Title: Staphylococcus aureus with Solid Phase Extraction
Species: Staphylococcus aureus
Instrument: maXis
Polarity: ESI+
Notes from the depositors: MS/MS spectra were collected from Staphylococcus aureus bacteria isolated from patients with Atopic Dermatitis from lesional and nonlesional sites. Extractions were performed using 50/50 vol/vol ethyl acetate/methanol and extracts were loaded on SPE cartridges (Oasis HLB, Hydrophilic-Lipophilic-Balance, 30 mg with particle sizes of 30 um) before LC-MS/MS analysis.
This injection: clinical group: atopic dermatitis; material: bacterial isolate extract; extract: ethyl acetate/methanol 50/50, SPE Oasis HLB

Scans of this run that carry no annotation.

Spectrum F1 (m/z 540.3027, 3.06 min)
[168.1191,15]
[169.1005,17]
[178.1367,16]
[198.0791,19]
[200.1382,21]
[215.1384,100]
[218.1509,19]
[228.1287,21]
[229.9230,17]
[310.1348,14]
[316.1847,19]
[316.9090,15]
[321.9254,18]
[409.2333,15]

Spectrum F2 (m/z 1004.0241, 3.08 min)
[212.0993,9]
[271.0802,10]
[453.9173,11]
[494.2597,13]
[511.1427,8]
[556.1335,11]
[569.2663,9]
[584.7924,11]
[680.4158,12]
[762.1785,9]
[943.9931,100]
[944.0863,9]
[944.9644,10]
[945.0159,10]

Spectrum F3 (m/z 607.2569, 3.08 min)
[130.0567,6]
[167.1171,7]
[209.0874,8]
[226.1121,6]
[241.0786,7]
[248.1242,19]
[328.1808,6]
[341.1651,7]
[365.2211,6]
[522.2709,7]
[525.0776,7]
[555.3082,28]
[556.2918,10]
[607.2562,100]

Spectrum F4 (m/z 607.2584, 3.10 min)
[98.0325,28]
[147.0714,22]
[148.0691,14]
[170.0238,13]
[202.1256,18]
[226.1173,19]
[248.1238,15]
[274.1234,15]
[311.1680,17]
[340.1620,33]
[524.2363,18]
[555.3008,38]
[555.3533,13]
[607.2628,100]

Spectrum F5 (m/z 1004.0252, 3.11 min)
[226.1277,15]
[325.1911,16]
[339.2076,14]
[428.2280,12]
[454.9361,12]
[468.2547,22]
[503.2043,13]
[518.1674,18]
[588.3389,20]
[656.9024,13]
[906.4148,13]
[909.4469,18]
[943.9193,18]
[943.9836,100]

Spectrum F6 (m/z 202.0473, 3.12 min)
[131.0036,16]
[148.0180,3]
[165.0625,3]
[202.0502,100]

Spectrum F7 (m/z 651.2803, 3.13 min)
[143.0162,30]
[151.0826,31]
[173.1339,23]
[212.1516,30]
[226.1144,33]
[230.1106,100]
[231.1201,41]
[235.1248,25]
[249.1018,25]
[322.1849,23]
[329.1934,28]
[357.1591,27]
[410.1967,27]
[649.3256,57]

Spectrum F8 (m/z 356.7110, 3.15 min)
[126.0917,18]
[132.1058,16]
[153.0985,21]
[183.1475,21]
[212.1514,31]
[216.1193,28]
[229.1212,17]
[229.1524,100]
[230.1524,17]
[240.1344,15]
[291.1630,43]
[300.1693,18]
[330.1987,22]
[337.1793,19]

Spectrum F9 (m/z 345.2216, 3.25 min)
[110.0746,15]
[178.1413,13]
[183.1523,6]
[184.1490,5]
[223.1544,19]
[229.1517,100]
[230.1566,22]
[239.1304,11]
[251.1511,89]
[287.0571,7]
[302.2046,11]
[319.2178,5]
[324.2285,5]
[330.1305,9]

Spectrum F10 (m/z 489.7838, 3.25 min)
[106.0507,16]
[173.1293,37]
[201.1207,42]
[226.0967,11]
[226.1199,16]
[228.0864,11]
[229.1578,41]
[326.1518,13]
[326.2102,100]
[327.2119,25]
[340.1638,24]
[379.2326,11]
[453.2311,24]
[455.2512,16]

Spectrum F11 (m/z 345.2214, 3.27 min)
[110.0713,16]
[138.0687,3]
[166.0629,3]
[178.1295,4]
[183.1490,8]
[223.1584,18]
[229.1541,100]
[230.1533,10]
[234.1058,3]
[251.1491,51]
[252.1519,3]
[291.2240,4]
[319.2234,4]
[330.1933,7]

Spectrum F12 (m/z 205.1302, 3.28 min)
[120.0397,13]
[205.1323,100]

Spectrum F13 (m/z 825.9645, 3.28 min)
[133.0856,7]
[155.0721,7]
[214.0686,11]
[217.1112,7]
[236.1180,7]
[261.9068,8]
[320.1039,8]
[364.6963,7]
[366.1792,7]
[563.9025,7]
[589.0687,7]
[664.9881,7]
[693.9395,15]
[825.9705,100]

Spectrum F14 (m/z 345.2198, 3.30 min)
[110.0550,11]
[110.0692,34]
[178.1303,13]
[183.1511,11]
[211.1443,10]
[222.1627,12]
[223.1592,16]
[229.1055,14]
[229.1534,100]
[230.1593,30]
[251.1235,12]
[251.1503,60]
[252.1495,24]
[343.2117,13]

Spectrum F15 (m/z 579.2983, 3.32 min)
[212.1044,14]
[229.1110,9]
[229.1539,100]
[230.1581,14]
[253.1312,4]
[286.0825,6]
[304.1620,8]
[314.1445,5]
[423.2198,5]
[440.2484,28]
[441.2389,11]
[534.2183,11]
[540.2919,5]
[579.3010,6]

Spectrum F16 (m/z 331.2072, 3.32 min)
[229.0775,6]
[239.2425,13]
[251.2493,9]
[266.2583,7]
[273.1115,7]
[307.1716,6]
[331.2102,100]

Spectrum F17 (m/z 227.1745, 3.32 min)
[154.1573,13]
[167.0408,18]
[182.1575,15]
[185.9879,16]
[192.0772,5]
[227.1779,100]

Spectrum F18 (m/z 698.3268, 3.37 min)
[189.0879,24]
[217.0862,28]
[218.0959,23]
[229.1584,100]
[251.1381,36]
[343.2034,28]
[365.1758,29]
[401.1825,24]
[462.2296,26]
[463.2331,24]
[477.2040,25]
[534.2441,24]
[687.3203,28]
[696.2903,24]

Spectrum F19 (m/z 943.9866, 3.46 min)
[217.1050,14]
[245.0661,8]
[270.8195,5]
[273.8343,9]
[318.0787,5]
[346.1692,6]
[347.1783,8]
[490.7604,6]
[505.2329,11]
[560.2742,5]
[645.0061,8]
[747.2869,6]
[905.0047,6]
[943.9948,100]

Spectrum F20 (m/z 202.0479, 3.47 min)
[164.9302,19]
[202.0463,100]

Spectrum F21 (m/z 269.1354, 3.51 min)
[84.0874,12]
[123.0760,13]
[143.1070,4]
[212.1562,8]
[239.0791,8]
[267.2694,11]
[269.1341,100]

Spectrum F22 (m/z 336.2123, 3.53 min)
[86.0967,100]
[120.0824,41]
[121.0878,23]
[129.0439,19]
[132.1000,93]
[171.1507,65]
[172.8180,19]
[195.1059,19]
[197.1212,23]
[198.9523,26]
[199.1398,28]
[217.1296,24]
[224.0561,24]
[296.1967,27]

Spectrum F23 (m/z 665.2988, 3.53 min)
[242.8977,21]
[245.1289,21]
[261.1161,19]
[416.9910,16]
[473.2644,19]
[475.1770,17]
[475.2082,17]
[546.7910,18]
[607.1794,25]
[622.3008,16]
[629.3010,20]
[654.3610,25]
[663.2703,18]
[665.2919,100]

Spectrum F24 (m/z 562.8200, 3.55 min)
[118.0831,25]
[171.1500,26]
[195.1129,13]
[199.1137,11]
[199.1424,64]
[227.1027,22]
[326.1698,18]
[342.1755,24]
[344.1837,100]
[345.1829,18]
[427.2713,11]
[455.2603,16]
[472.2379,14]
[555.3380,13]

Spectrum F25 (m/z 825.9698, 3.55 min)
[235.0428,6]
[243.9019,6]
[245.9007,11]
[263.9044,16]
[426.2249,7]
[471.9490,6]
[563.3583,7]
[581.9124,7]
[677.9702,9]
[693.9577,13]
[710.3842,6]
[778.2907,6]
[814.3621,8]
[825.9631,100]

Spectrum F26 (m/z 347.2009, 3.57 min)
[132.1031,34]
[151.0918,16]
[171.1520,100]
[188.0611,84]
[199.1184,53]
[199.1419,70]
[278.8951,29]
[285.1203,57]
[335.1589,24]
[345.1183,33]

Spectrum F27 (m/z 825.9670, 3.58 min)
[243.9051,10]
[249.9008,9]
[256.9756,10]
[261.8978,9]
[261.9265,10]
[328.9578,9]
[330.1942,10]
[355.9112,10]
[357.9057,12]
[431.9440,10]
[449.9130,11]
[469.9182,15]
[693.9428,9]
[825.9628,100]

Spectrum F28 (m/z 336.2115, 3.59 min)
[86.0975,45]
[100.0764,34]
[120.0818,86]
[132.1034,100]
[167.1169,20]
[171.1493,25]
[195.1158,30]
[197.1222,17]
[212.1371,12]
[217.1971,25]
[279.1666,17]
[295.1778,20]
[296.1952,30]
[331.2254,16]

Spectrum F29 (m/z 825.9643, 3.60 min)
[175.9903,35]
[217.0954,40]
[227.9295,33]
[286.8877,37]
[333.9167,45]
[335.9165,32]
[339.9005,37]
[408.1034,37]
[411.9204,38]
[447.9240,38]
[471.9266,33]
[581.9393,37]
[693.9453,100]
[695.9559,37]

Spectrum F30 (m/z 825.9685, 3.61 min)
[244.1272,18]
[245.9027,11]
[321.9195,12]
[339.8958,22]
[378.1027,12]
[403.0276,15]
[478.9386,14]
[482.7811,12]
[497.8117,12]
[612.8340,11]
[693.9432,43]
[709.3643,15]
[771.0425,13]
[825.9691,100]

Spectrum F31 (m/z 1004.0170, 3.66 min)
[86.9112,14]
[229.1480,11]
[295.1403,11]
[327.2286,17]
[426.2528,12]
[780.9500,10]
[789.9752,15]
[943.9901,100]
[944.6833,14]
[944.9963,29]
[945.0491,19]
[945.9604,16]
[985.9958,10]
[1001.4221,10]

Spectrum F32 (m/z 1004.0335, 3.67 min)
[197.0831,16]
[213.1225,12]
[247.9411,14]
[285.8597,9]
[387.9433,12]
[488.3016,10]
[536.8477,8]
[620.6980,10]
[645.9521,9]
[722.9741,8]
[724.2766,8]
[943.9921,100]
[944.9916,32]
[946.0228,9]

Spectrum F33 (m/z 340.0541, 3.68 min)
[86.0960,63]
[235.0496,100]
[247.1085,51]
[257.2327,86]

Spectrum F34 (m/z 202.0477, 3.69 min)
[127.2043,3]
[153.0701,13]
[202.0490,100]

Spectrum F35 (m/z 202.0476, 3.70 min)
[109.1038,10]
[169.1088,15]
[177.9763,17]
[178.9795,16]
[202.0462,100]

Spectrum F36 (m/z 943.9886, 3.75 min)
[214.9005,4]
[223.1040,6]
[346.1126,5]
[397.9378,8]
[551.2692,3]
[670.2879,7]
[720.6041,5]
[747.9511,6]
[806.2352,5]
[839.1225,5]
[854.6937,6]
[883.9254,7]
[927.7767,3]
[943.9926,100]

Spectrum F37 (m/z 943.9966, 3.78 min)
[135.0085,12]
[205.1122,7]
[244.1374,9]
[245.1128,8]
[326.9661,7]
[358.2049,9]
[367.2664,13]
[458.9272,7]
[552.8619,6]
[565.6896,14]
[575.7264,6]
[845.0502,6]
[849.5335,7]
[944.0005,100]

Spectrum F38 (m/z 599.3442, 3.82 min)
[132.1055,17]
[169.1314,14]
[170.1392,16]
[195.0792,24]
[197.1272,38]
[217.1376,16]
[230.1167,30]
[297.2036,15]
[331.1673,27]
[377.2200,21]
[473.2731,100]
[474.2774,33]
[481.2129,15]
[572.3383,23]

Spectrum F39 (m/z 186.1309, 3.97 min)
[145.0992,34]
[161.9751,20]
[163.1156,96]
[164.1093,23]
[167.1452,17]
[177.1788,7]
[186.1303,100]

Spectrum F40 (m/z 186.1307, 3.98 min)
[128.0971,6]
[163.1130,66]
[164.1203,14]
[167.1408,15]
[181.0879,11]
[181.1158,26]
[186.1344,100]

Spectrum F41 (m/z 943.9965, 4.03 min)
[155.0645,8]
[358.2039,8]
[368.1415,8]
[390.2210,6]
[400.9531,7]
[409.2366,7]
[425.0605,6]
[435.2509,5]
[488.1693,6]
[669.5724,11]
[926.5043,14]
[940.9819,7]
[941.4183,5]
[943.9982,100]

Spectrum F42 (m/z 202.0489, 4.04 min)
[177.9586,22]
[202.0499,100]

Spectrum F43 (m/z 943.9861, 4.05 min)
[217.1304,8]
[223.0992,8]
[331.0678,8]
[368.1431,10]
[474.2257,8]
[475.2658,7]
[573.2612,12]
[674.1908,9]
[705.9354,8]
[753.3642,8]
[872.2873,8]
[899.7960,9]
[941.9478,8]
[943.9879,100]

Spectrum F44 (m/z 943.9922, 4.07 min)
[196.9721,13]
[240.9196,16]
[282.1867,9]
[342.8060,8]
[505.6682,8]
[594.9575,8]
[769.6790,14]
[812.8630,10]
[846.5076,8]
[847.9523,9]
[859.9930,8]
[887.0828,7]
[919.3605,9]
[943.9892,100]

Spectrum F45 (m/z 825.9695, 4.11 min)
[234.9176,25]
[245.8926,100]
[267.9740,26]
[272.0799,27]
[280.1353,36]
[319.9344,36]
[337.9028,27]
[358.8896,27]
[417.1639,29]
[478.9719,27]
[581.8633,46]
[581.9432,32]
[694.9482,30]
[695.9419,47]

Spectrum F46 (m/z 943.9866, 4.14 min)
[227.1035,9]
[249.1296,7]
[283.0686,6]
[309.2493,9]
[344.1870,12]
[345.1899,9]
[376.2174,11]
[457.1696,8]
[715.8218,7]
[722.8622,9]
[758.3663,7]
[788.7695,8]
[857.3817,8]
[943.9885,100]

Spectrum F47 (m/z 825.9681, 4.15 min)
[179.0771,6]
[245.8867,11]
[266.8849,6]
[267.9994,6]
[318.1154,21]
[339.8987,9]
[344.1826,6]
[367.1579,6]
[452.1918,7]
[470.9122,6]
[581.9370,6]
[693.9382,10]
[702.7858,8]
[825.9745,100]

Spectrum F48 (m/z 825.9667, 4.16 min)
[228.9325,7]
[243.9066,7]
[247.9311,6]
[283.1079,9]
[337.9097,12]
[393.0374,8]
[469.9311,6]
[471.9080,7]
[491.9168,6]
[502.2671,7]
[675.0072,8]
[694.3622,7]
[695.9336,11]
[825.9689,100]

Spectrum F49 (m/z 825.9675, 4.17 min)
[221.1040,8]
[245.1187,8]
[263.8753,8]
[263.8999,7]
[337.8891,8]
[367.2031,11]
[409.1497,10]
[446.6503,8]
[467.9187,9]
[693.9612,9]
[713.9716,8]
[718.6044,9]
[821.9784,9]
[825.9608,100]

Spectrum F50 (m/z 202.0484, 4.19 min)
[127.1097,10]
[146.1267,12]
[185.1468,10]
[202.0480,100]

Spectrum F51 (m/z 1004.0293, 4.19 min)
[155.0713,22]
[299.1586,9]
[336.1886,21]
[404.7643,9]
[417.2108,11]
[472.9939,15]
[480.2429,14]
[753.8608,13]
[842.7926,13]
[898.9093,14]
[943.9940,100]
[944.8895,10]
[945.0223,16]
[959.7374,12]

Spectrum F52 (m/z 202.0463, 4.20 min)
[142.9322,11]
[202.0499,100]

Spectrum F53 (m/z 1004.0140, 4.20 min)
[255.0828,12]
[301.1382,10]
[343.0503,17]
[398.2247,17]
[439.0055,11]
[510.9171,12]
[512.9738,11]
[580.2553,8]
[694.7264,12]
[925.6777,9]
[943.9884,100]
[944.9968,33]
[967.9423,9]
[986.2570,9]

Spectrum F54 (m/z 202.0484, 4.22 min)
[87.0306,15]
[140.9710,17]
[178.9733,17]
[182.0312,14]
[202.0485,100]

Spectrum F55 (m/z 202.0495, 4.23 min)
[103.9507,15]
[185.1498,4]
[202.0486,100]

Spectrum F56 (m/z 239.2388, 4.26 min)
[113.1339,100]
[137.0562,100]
[216.9302,70]

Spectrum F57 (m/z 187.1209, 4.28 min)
[143.0154,15]
[172.9852,18]
[187.1218,100]

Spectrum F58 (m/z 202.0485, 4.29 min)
[87.0300,7]
[149.9788,12]
[156.1787,13]
[202.0488,100]

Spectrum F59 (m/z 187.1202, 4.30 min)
[163.1116,54]
[181.0137,11]
[181.1317,13]
[187.1207,100]

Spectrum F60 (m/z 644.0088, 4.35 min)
[241.1094,15]
[293.9021,12]
[324.8922,15]
[339.2210,18]
[519.0702,20]
[603.0803,10]
[644.0034,100]
